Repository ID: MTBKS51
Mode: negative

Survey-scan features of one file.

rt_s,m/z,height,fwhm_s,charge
44,748.841,1.0e2,3,-
44,1120.749,9.4e1,2,-
44,989.788,9.2e1,3,-
44,988.785,8.5e1,4,-
44,1005.769,8.3e1,3,-
44,1008.763,6.6e1,3,-
44,973.810,6.3e1,3,-
44,426.912,5.7e1,3,-
44,646.849,2.9e2,4,1
44,387.937,2.1e2,3,-
44,388.934,2.1e2,4,-
44,146.960,8.3e1,4,-
44,792.777,8.1e1,2,1
44,906.763,7.3e1,3,-
45,114.985,3.8e2,6,-
45,130.971,1.5e2,4,-
45,115.988,7.2e1,5,-
45,272.953,1.2e3,5,-
45,288.931,8.9e2,5,-
45,273.958,4.6e2,5,-
45,290.935,1.9e2,4,-
46,242.936,1.1e3,3,1
46,158.973,1.1e3,6,-
46,326.898,8.8e2,2,-
46,410.859,6.7e2,3,-
46,328.899,3.0e2,2,-
46,412.858,2.8e2,2,-
46,159.979,2.4e2,6,-
46,258.917,2.3e2,2,-
46,160.976,2.3e2,6,-
46,426.839,2.0e2,2,-
46,145.930,9.5e1,3,-
47,532.791,1.0e2,2,-
47,296.878,1.2e3,3,-
47,380.838,9.5e2,3,-
47,548.760,7.4e2,3,-
47,464.800,7.0e2,3,-
47,632.721,5.9e2,3,-
47,800.642,4.9e2,2,-
47,716.685,4.7e2,3,-
47,550.759,3.6e2,3,-
47,382.839,3.2e2,3,-
47,718.683,3.1e2,3,-
47,886.600,2.6e2,3,-
47,968.569,2.4e2,3,-
47,970.564,2.1e2,3,-
47,1138.488,2.0e2,3,-
47,112.985,1.9e2,3,-
47,1136.483,1.8e2,3,-
47,804.642,1.2e2,2,-
47,364.868,1.0e2,3,-
47,616.749,8.8e1,2,-
47,297.886,8.2e1,2,-
47,636.714,7.8e1,3,-
47,700.713,7.1e1,3,-
47,552.761,7.0e1,2,-
47,1644.244,6.2e1,3,-
47,196.947,6.1e1,2,-
48,808.599,6.6e2,2,-
48,722.638,5.7e2,2,-
48,638.677,5.6e2,2,-
48,892.564,4.8e2,2,-
48,212.919,4.6e2,3,-
48,724.639,3.7e2,2,-
48,976.522,3.7e2,2,-
48,640.677,3.6e2,2,-
48,298.880,3.4e2,3,-
48,1060.488,2.6e2,2,-
48,1272.404,6.3e1,3,-
48,128.956,2.7e3,4,-
48,130.957,2.8e2,3,-
48,388.796,1.9e2,2,-
48,129.963,8.8e1,3,-
49,760.606,2.4e2,2,-
49,454.776,1.7e2,2,-
49,792.623,1.6e2,2,-
49,173.101,3.4e2,3,-
50,131.043,7.5e2,2,-
50,108.901,3.9e2,2,-
50,110.899,3.0e2,2,-
50,127.049,2.6e2,2,-
50,333.057,1.7e2,5,-
50,128.034,1.1e2,4,-
51,162.936,2.3e3,2,-
51,208.056,3.1e2,2,-
51,164.937,2.4e2,2,-
51,364.838,3.1e2,2,-
51,242.053,2.6e2,3,-
51,465.790,2.1e2,2,-
51,263.890,1.3e2,2,-
51,195.050,9.8e1,3,-
51,399.817,7.6e1,2,-
52,703.953,7.1e1,5,-
52,146.043,1.6e2,3,-
53,259.021,8.3e1,9,-
53,165.038,6.7e1,5,-
53,107.992,6.1e1,5,-
54,478.137,6.8e1,2,-
55,602.998,1.5e2,5,1
56,565.042,5.3e2,16,-
